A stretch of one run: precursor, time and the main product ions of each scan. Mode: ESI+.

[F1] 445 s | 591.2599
[355.180,35]
[381.184,20]
[384.147,39]
[413.182,31]
[415.213,42]
[415.261,31]
[428.166,36]
[429.223,26]
[442.166,26]
[443.228,45]
[444.225,42]
[445.228,49]
[447.263,33]
[458.210,12]
[458.243,77]
[459.260,64]
[473.018,12]
[473.220,73]
[474.245,63]
[475.234,43]
[476.201,33]
[486.244,21]
[487.254,225]
[487.499,26]
[502.221,16]
[503.206,32]
[530.538,48]
[531.245,162]
[567.731,12]
[573.368,36]
[576.232,20]
[591.260,1000]

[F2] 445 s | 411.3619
[94.077,192]
[149.126,136]
[151.112,38]
[163.163,177]
[189.168,243]
[191.183,293]
[201.203,151]
[203.178,1000]
[205.193,133]
[207.174,92]
[219.210,151]
[229.193,145]
[245.195,151]
[255.216,109]
[257.221,151]
[371.178,130]
[393.204,151]
[393.341,681]

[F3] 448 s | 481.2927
[166.897,27]
[167.104,162]
[308.179,24]
[309.179,241]
[315.933,34]
[327.190,25]
[435.280,138]
[470.553,18]
[481.292,1000]

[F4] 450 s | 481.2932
[241.112,66]
[295.146,107]
[306.719,188]
[308.354,269]
[309.213,44]
[327.198,125]
[390.780,118]
[425.829,118]
[481.295,1000]

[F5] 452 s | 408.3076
[81.019,252]
[94.028,40]
[122.060,29]
[124.031,24]
[137.044,22]
[149.132,23]
[150.086,95]
[151.099,22]
[164.104,53]
[178.118,52]
[192.135,42]
[206.118,73]
[206.157,105]
[209.150,23]
[220.165,28]
[221.174,195]
[236.048,23]
[236.159,471]
[248.156,68]
[250.177,1000]
[250.211,119]
[253.163,39]
[266.171,363]
[267.175,37]
[362.304,114]
[362.352,33]
[406.298,65]
[408.305,47]

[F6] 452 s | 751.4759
[587.443,134]
[588.407,62]
[588.446,150]
[748.659,50]
[751.474,1000]

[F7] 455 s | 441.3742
[107.092,277]
[121.119,92]
[151.109,272]
[163.140,215]
[173.136,364]
[229.088,339]
[233.194,1000]
[245.223,282]
[263.201,292]
[297.263,164]
[315.248,236]
[355.300,241]

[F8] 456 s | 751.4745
[587.442,757]
[589.041,53]
[751.477,1000]

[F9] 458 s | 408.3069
[81.015,193]
[94.029,128]
[94.962,43]
[108.053,94]
[138.054,94]
[164.102,119]
[166.079,74]
[178.123,119]
[192.140,95]
[221.166,70]
[236.161,365]
[238.784,68]
[250.176,1000]
[250.220,88]
[251.722,23]
[253.162,81]
[260.153,61]
[266.171,295]
[359.857,74]

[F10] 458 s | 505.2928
[240.107,78]
[243.098,87]
[308.180,55]
[309.185,90]
[310.184,163]
[340.239,130]
[345.089,68]
[355.194,566]
[356.185,68]
[505.289,1000]

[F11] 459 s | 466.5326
[134.100,60]
[213.128,50]
[249.120,66]
[255.137,76]
[333.220,43]
[445.211,56]
[449.394,49]
[466.533,1000]

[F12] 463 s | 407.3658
[95.081,109]
[161.133,92]
[173.136,129]
[175.156,105]
[177.164,71]
[185.126,101]
[187.154,131]
[189.162,146]
[197.133,118]
[203.174,122]
[241.193,152]
[271.231,96]
[291.018,109]
[299.279,88]
[317.207,131]
[365.251,81]
[407.368,1000]

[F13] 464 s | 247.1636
[123.961,36]
[124.087,1000]
[124.111,35]
[165.112,29]
[189.112,110]
[206.138,83]
[229.194,31]
[229.218,32]
[244.181,23]
[247.167,193]

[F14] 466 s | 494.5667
[494.527,160]
[494.571,1000]

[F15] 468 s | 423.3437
[109.101,1000]
[151.146,650]
[215.176,950]
[325.212,467]
[363.300,667]

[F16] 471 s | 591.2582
[294.684,112]
[399.163,112]
[414.187,196]
[429.194,123]
[446.200,95]
[459.249,90]
[462.236,56]
[472.218,112]
[485.201,280]
[485.237,188]
[486.206,316]
[487.204,56]
[487.248,123]
[491.972,84]
[515.232,81]
[531.232,204]
[591.264,1000]

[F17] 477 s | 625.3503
[203.060,100]
[341.175,350]
[343.177,289]
[532.638,152]
[561.016,70]
[589.513,49]
[625.349,1000]

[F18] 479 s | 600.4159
[133.103,239]
[143.086,102]
[151.110,106]
[159.113,106]
[175.120,171]
[188.133,215]
[191.103,177]
[212.149,140]
[224.160,184]
[227.143,136]
[272.136,136]
[285.217,116]
[325.213,208]
[328.220,123]
[340.239,109]
[352.242,150]
[392.272,167]
[462.310,65]
[568.420,147]
[584.745,55]
[600.414,1000]

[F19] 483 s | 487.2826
[93.066,38]
[128.112,21]
[288.182,22]
[307.168,152]
[310.186,23]
[353.101,26]
[353.172,1000]
[353.242,32]
[354.178,107]
[371.105,20]
[371.184,150]
[487.283,828]

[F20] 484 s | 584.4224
[118.056,240]
[159.078,198]
[165.084,182]
[203.156,178]
[206.117,219]
[221.148,186]
[225.166,269]
[233.135,211]
[255.140,165]
[271.211,95]
[279.242,153]
[282.156,186]
[285.150,182]
[292.025,182]
[299.117,161]
[340.766,136]
[343.241,54]
[351.265,54]
[352.239,1000]
[356.222,186]
[362.262,112]
[363.224,186]
[363.285,50]
[438.307,165]
[495.370,54]
[504.366,686]
[584.417,149]

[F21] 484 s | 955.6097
[307.165,336]
[308.173,38]
[353.176,603]
[354.170,116]
[371.198,56]
[489.301,1000]
[489.684,38]
[490.297,183]
[492.790,67]
[507.310,79]
[837.371,52]
[955.621,116]

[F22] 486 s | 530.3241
[307.165,216]
[353.174,677]
[371.183,28]
[489.296,1000]
[490.317,22]
[507.320,33]

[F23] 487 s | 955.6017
[307.164,323]
[315.767,93]
[353.175,1000]
[353.239,84]
[354.200,31]
[354.709,45]
[371.183,144]
[489.291,435]
[491.943,38]
[494.725,45]
[507.300,81]
[577.465,127]
[614.569,69]
[955.602,60]

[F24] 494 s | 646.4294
[244.135,240]
[253.150,285]
[254.068,120]
[255.210,75]
[280.160,335]
[331.194,285]
[414.253,360]
[534.286,75]
[646.432,1000]

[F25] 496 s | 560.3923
[236.122,82]
[388.238,206]
[448.266,89]
[500.366,122]
[560.392,1000]

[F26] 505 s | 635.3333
[306.169,95]
[307.166,710]
[455.797,105]
[509.783,58]
[573.330,42]
[591.339,73]
[591.489,61]
[635.336,1000]

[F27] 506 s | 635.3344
[177.061,52]
[277.159,63]
[291.132,82]
[306.160,213]
[307.166,497]
[351.161,123]
[352.155,45]
[352.249,34]
[354.326,17]
[369.166,59]
[427.010,39]
[487.701,45]
[517.278,38]
[560.436,23]
[563.282,52]
[627.194,44]
[633.418,73]
[635.330,1000]

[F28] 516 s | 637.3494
[163.860,84]
[307.165,221]
[308.175,68]
[315.191,74]
[353.162,292]
[482.285,37]
[637.347,1000]

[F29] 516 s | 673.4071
[263.769,197]
[343.229,803]
[353.163,197]
[371.174,125]
[673.417,1000]

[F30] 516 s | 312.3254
[85.101,88]
[86.105,127]
[312.325,1000]

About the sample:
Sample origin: Rosmarinus officinalis
MS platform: Maxis II qTOF
Material: leaf
Method: Maxis II qTOF
Setting: plant zone 4
Title: Rosmarinus officinalis - Rosemary plant - 3D molecular cartography
